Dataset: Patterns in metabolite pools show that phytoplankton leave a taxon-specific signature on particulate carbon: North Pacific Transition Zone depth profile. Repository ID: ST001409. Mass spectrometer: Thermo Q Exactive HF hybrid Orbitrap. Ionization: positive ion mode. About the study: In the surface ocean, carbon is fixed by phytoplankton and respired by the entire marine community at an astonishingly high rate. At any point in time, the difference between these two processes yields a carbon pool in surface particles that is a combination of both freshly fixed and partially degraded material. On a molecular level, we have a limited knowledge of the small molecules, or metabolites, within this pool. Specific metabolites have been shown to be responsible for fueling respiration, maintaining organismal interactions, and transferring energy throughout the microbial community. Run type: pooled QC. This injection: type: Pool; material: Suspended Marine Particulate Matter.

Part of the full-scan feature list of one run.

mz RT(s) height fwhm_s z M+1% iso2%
256.264 308 3.9e4 221 - - -
187.097 310 3.6e4 10 - - -
95.044 310 3.2e4 16 - - -
243.134 311 3.9e4 16 - - -
226.180 311 3.2e4 48 - - -
170.048 311 3.2e4 22 - - -
213.094 313 1.0e5 8 - - -
176.118 314 4.1e4 256 - - -
180.045 314 3.4e4 23 - - -
168.088 314 3.2e4 45 - - -
216.124 316 5.0e4 334 - - -
114.128 316 3.8e4 52 - - -
269.035 316 3.3e4 15 - - -
183.113 316 3.1e4 20 - - -
251.985 317 3.7e4 78 - - -
115.095 317 3.5e4 40 - - -
193.144 317 3.5e4 62 - - -
199.181 318 1.6e5 28 - - -
283.165 318 3.6e4 29 - - -
194.104 318 3.6e4 18 - - -
166.117 318 3.4e4 65 - - -
176.035 318 3.2e4 11 - - -
149.107 318 3.1e4 20 - - -
241.155 319 1.8e5 525 - - -
195.088 320 4.7e4 139 - - -
133.076 320 3.9e4 23 - - -
100.051 320 3.3e4 71 - - -
420.332 320 3.2e4 14 - - -
166.109 320 3.0e4 15 - - -
373.093 321 1.5e5 181 - - -
365.207 321 1.3e5 344 - - -
319.055 321 1.1e5 15 - - -
285.181 321 3.7e4 169 - - -
147.055 321 3.3e4 69 - - -
107.967 322 7.7e4 15 - - -
384.221 322 7.5e4 260 - - -
341.037 322 5.8e4 15 - - -
398.994 322 4.5e4 100 - - -
165.139 322 3.5e4 30 - - -
147.959 322 3.2e4 10 - - -
